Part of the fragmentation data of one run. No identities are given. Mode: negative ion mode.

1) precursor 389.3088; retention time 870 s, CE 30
ABUNDANT (> 50 %):
59.0138
LOW ABUNDANCE (≤ 10 %):
87.0089

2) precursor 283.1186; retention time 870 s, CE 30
ABUNDANT (> 50 %):
201.0254

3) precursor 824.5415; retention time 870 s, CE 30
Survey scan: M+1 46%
ABUNDANT (> 50 %):
279.2330
LESS ABUNDANT (10–50 %):
283.2641, 742.5415
LOW ABUNDANCE (≤ 10 %):
140.0119, 280.2370, 480.3095

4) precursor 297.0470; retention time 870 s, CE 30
ABUNDANT (> 50 %):
87.0085, 297.0484

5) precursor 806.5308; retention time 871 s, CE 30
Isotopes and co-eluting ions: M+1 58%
ABUNDANT (> 50 %):
277.2177
LESS ABUNDANT (10–50 %):
136.9732, 194.8103, 279.2332, 464.3174, 724.5316
LOW ABUNDANCE (≤ 10 %):
608.6121, 666.5374

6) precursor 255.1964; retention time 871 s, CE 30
ABUNDANT (> 50 %):
255.2326
LOW ABUNDANCE (≤ 10 %):
255.0866, 255.1234, 255.1973, 255.2598

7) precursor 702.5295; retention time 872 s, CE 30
ABUNDANT (> 50 %):
78.0638, 78.9593, 140.0110, 199.1792, 199.2018, 348.3090, 357.4318

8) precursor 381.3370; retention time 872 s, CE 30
ABUNDANT (> 50 %):
381.3317
LESS ABUNDANT (10–50 %):
263.1102, 294.7672, 377.7122

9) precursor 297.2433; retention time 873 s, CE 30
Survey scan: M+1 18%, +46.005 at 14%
ABUNDANT (> 50 %):
297.2432
LESS ABUNDANT (10–50 %):
297.2812
LOW ABUNDANCE (≤ 10 %):
297.1382, 297.2026

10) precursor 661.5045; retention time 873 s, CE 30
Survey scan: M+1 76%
ABUNDANT (> 50 %):
77.0685, 138.8992, 152.1909, 533.3470

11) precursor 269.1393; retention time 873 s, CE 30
ABUNDANT (> 50 %):
72.9932, 269.1431

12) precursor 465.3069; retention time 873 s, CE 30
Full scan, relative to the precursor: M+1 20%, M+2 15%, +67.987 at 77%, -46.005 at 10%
ABUNDANT (> 50 %):
59.0139
LESS ABUNDANT (10–50 %):
61.9883, 204.1488, 212.9281, 353.9556, 405.2894

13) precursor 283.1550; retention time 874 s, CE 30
ABUNDANT (> 50 %):
83.0505

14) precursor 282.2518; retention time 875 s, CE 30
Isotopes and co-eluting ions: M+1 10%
ABUNDANT (> 50 %):
282.2513
LOW ABUNDANCE (≤ 10 %):
99.0453, 243.9825, 263.9159

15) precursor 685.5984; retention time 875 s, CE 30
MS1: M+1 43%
ABUNDANT (> 50 %):
236.9909, 239.2020, 261.9496, 328.9929

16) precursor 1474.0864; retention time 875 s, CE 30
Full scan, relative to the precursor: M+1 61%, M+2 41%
ABUNDANT (> 50 %):
279.2332, 281.2488
LESS ABUNDANT (10–50 %):
269.2483, 283.2632, 730.5405, 742.5378
LOW ABUNDANCE (≤ 10 %):
279.2691, 282.2546, 743.5391

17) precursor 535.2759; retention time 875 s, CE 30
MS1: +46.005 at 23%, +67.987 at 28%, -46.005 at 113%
ABUNDANT (> 50 %):
59.0139
LESS ABUNDANT (10–50 %):
73.0292, 182.0574, 255.2326, 479.2244

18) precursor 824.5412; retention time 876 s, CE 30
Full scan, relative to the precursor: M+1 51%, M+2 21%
ABUNDANT (> 50 %):
279.2329
LESS ABUNDANT (10–50 %):
283.2643, 742.5385
LOW ABUNDANCE (≤ 10 %):
279.2687, 280.2376, 305.2491, 480.3093, 714.5776

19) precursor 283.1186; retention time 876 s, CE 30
ABUNDANT (> 50 %):
283.2642
LOW ABUNDANCE (≤ 10 %):
282.2521, 283.1229, 283.1963

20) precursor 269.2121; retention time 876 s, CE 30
ABUNDANT (> 50 %):
269.2127
LESS ABUNDANT (10–50 %):
72.9930

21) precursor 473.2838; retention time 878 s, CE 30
ABUNDANT (> 50 %):
473.2833
LESS ABUNDANT (10–50 %):
59.0137, 87.0088
LOW ABUNDANCE (≤ 10 %):
167.1695, 310.1640

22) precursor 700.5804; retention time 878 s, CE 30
ABUNDANT (> 50 %):
96.2560, 142.5678, 154.6292, 196.5227, 255.2336, 256.1743, 324.2612

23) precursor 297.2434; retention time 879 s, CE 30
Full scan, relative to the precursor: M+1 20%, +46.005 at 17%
ABUNDANT (> 50 %):
297.2434
LOW ABUNDANCE (≤ 10 %):
82.0821

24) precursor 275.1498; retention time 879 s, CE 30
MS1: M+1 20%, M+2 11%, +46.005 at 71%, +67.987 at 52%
ABUNDANT (> 50 %):
59.0139, 87.0087, 99.0453, 275.1479
LESS ABUNDANT (10–50 %):
177.9668

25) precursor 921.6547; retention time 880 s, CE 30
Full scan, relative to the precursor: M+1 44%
ABUNDANT (> 50 %):
921.6542
LOW ABUNDANCE (≤ 10 %):
121.0298, 125.0591, 154.0276, 170.0280, 201.7734, 394.0053

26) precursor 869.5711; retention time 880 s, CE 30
ABUNDANT (> 50 %):
277.2178, 283.2656, 293.2520, 305.2490
LESS ABUNDANT (10–50 %):
254.2722, 281.2504, 311.2967, 796.5873

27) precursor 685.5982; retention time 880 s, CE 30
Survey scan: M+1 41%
ABUNDANT (> 50 %):
81.1773, 100.6371, 125.9619, 156.3994, 545.4009

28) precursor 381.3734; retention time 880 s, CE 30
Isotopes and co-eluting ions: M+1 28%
ABUNDANT (> 50 %):
381.3756
LOW ABUNDANCE (≤ 10 %):
153.1939

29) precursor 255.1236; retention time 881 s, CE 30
ABUNDANT (> 50 %):
106.0739, 255.1231

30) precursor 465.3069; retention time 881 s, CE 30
ABUNDANT (> 50 %):
59.0138
LESS ABUNDANT (10–50 %):
240.7901, 405.2864, 442.7621

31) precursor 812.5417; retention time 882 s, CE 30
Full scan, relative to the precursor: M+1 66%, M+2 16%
ABUNDANT (> 50 %):
281.2484
LESS ABUNDANT (10–50 %):
104.8734, 269.2496, 730.5444
LOW ABUNDANCE (≤ 10 %):
260.1044, 447.3476, 567.1479, 684.1003

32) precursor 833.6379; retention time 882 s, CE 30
ABUNDANT (> 50 %):
255.2332, 283.2643, 295.2642, 759.5847
LESS ABUNDANT (10–50 %):
168.0430, 256.2354, 267.2328, 268.2361, 284.2677, 296.2676, 303.2330, 304.2372
LOW ABUNDANCE (≤ 10 %):
281.2484, 760.5933

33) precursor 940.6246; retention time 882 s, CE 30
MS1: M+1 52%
ABUNDANT (> 50 %):
141.0168
LOW ABUNDANCE (≤ 10 %):
281.2487, 295.2647

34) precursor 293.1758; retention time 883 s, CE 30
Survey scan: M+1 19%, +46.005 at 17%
ABUNDANT (> 50 %):
193.1607, 249.1859, 293.1779
LESS ABUNDANT (10–50 %):
71.9510, 221.1560

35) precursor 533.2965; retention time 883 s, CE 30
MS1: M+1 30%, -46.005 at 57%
ABUNDANT (> 50 %):
59.0139, 97.0664, 207.2386
LESS ABUNDANT (10–50 %):
447.8966

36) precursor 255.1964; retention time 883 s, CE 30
ABUNDANT (> 50 %):
255.2325
LESS ABUNDANT (10–50 %):
255.1969
LOW ABUNDANCE (≤ 10 %):
255.1231, 255.1624, 255.2600

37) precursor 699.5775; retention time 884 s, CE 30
ABUNDANT (> 50 %):
99.1094, 298.1915, 441.2766, 450.8018

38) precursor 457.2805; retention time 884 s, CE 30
ABUNDANT (> 50 %):
59.0138
LESS ABUNDANT (10–50 %):
81.8903, 103.9253, 143.0728

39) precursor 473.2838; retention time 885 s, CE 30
ABUNDANT (> 50 %):
473.2828
LESS ABUNDANT (10–50 %):
59.0139
LOW ABUNDANCE (≤ 10 %):
87.0090, 299.8826

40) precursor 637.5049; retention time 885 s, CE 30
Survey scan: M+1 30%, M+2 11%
ABUNDANT (> 50 %):
252.5367, 276.7707, 314.3202

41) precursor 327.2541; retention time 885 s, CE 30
ABUNDANT (> 50 %):
59.0138, 327.2576
LESS ABUNDANT (10–50 %):
113.0604, 290.2809

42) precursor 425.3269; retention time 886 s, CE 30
ABUNDANT (> 50 %):
425.3300
LESS ABUNDANT (10–50 %):
60.2071, 62.3505, 79.7142, 255.0608, 340.7695

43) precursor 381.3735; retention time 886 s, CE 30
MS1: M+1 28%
ABUNDANT (> 50 %):
381.3745
LOW ABUNDANCE (≤ 10 %):
381.2451

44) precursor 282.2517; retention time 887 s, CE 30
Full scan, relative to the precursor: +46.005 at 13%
ABUNDANT (> 50 %):
282.2524
LOW ABUNDANCE (≤ 10 %):
72.9184

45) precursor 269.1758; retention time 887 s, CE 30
ABUNDANT (> 50 %):
63.9957, 269.1775

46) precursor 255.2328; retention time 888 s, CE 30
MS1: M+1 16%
ABUNDANT (> 50 %):
255.2324
LOW ABUNDANCE (≤ 10 %):
87.0086

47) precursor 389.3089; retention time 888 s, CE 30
ABUNDANT (> 50 %):
59.0138

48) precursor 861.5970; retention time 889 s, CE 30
ABUNDANT (> 50 %):
281.2488, 282.2520, 283.2554
LESS ABUNDANT (10–50 %):
284.2597, 295.2647, 296.2677, 297.2705, 786.5913, 787.5978
LOW ABUNDANCE (≤ 10 %):
168.0441, 224.0690, 281.2861, 298.2742, 785.5917

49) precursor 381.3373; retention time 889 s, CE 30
ABUNDANT (> 50 %):
59.0138, 86.0875, 137.8535, 195.1934, 221.0964

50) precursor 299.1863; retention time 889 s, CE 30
ABUNDANT (> 50 %):
59.0139, 87.0088, 299.1891

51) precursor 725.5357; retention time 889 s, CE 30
ABUNDANT (> 50 %):
277.2174
LESS ABUNDANT (10–50 %):
466.3307

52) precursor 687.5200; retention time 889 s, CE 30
ABUNDANT (> 50 %):
239.2017
LOW ABUNDANCE (≤ 10 %):
240.2052, 448.3195, 466.3290

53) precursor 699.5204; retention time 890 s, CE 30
ABUNDANT (> 50 %):
148.5409, 287.8325

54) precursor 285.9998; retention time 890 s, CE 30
ABUNDANT (> 50 %):
59.0139
LESS ABUNDANT (10–50 %):
114.9063, 137.1125, 165.9810

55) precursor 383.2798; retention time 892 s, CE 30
ABUNDANT (> 50 %):
383.2833
LESS ABUNDANT (10–50 %):
59.0139, 62.0297, 187.7871

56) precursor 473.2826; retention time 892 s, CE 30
ABUNDANT (> 50 %):
473.2827
LESS ABUNDANT (10–50 %):
59.0139
LOW ABUNDANCE (≤ 10 %):
87.0087, 99.0449, 169.8342

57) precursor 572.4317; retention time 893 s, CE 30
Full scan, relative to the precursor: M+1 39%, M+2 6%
ABUNDANT (> 50 %):
572.4323
LOW ABUNDANCE (≤ 10 %):
61.9889, 194.1821, 233.1546

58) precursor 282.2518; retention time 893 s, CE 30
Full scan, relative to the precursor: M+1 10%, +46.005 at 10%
ABUNDANT (> 50 %):
282.2511
LESS ABUNDANT (10–50 %):
83.0506
LOW ABUNDANCE (≤ 10 %):
57.6348, 89.1625, 90.3003, 121.6578, 121.7367, 173.8307, 252.4403

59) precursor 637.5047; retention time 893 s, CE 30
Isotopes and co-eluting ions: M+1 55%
ABUNDANT (> 50 %):
98.8494, 180.3619, 239.8004, 260.1491, 532.2136

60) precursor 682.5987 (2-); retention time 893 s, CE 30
ABUNDANT (> 50 %):
622.5768
LESS ABUNDANT (10–50 %):
574.5590, 623.5839
LOW ABUNDANCE (≤ 10 %):
380.3549, 587.6174, 649.0526, 838.7648

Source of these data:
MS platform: Thermo Orbitrap ID-X Tribrid
Method: negative mode lipidomics, C18
Run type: pooled QC
This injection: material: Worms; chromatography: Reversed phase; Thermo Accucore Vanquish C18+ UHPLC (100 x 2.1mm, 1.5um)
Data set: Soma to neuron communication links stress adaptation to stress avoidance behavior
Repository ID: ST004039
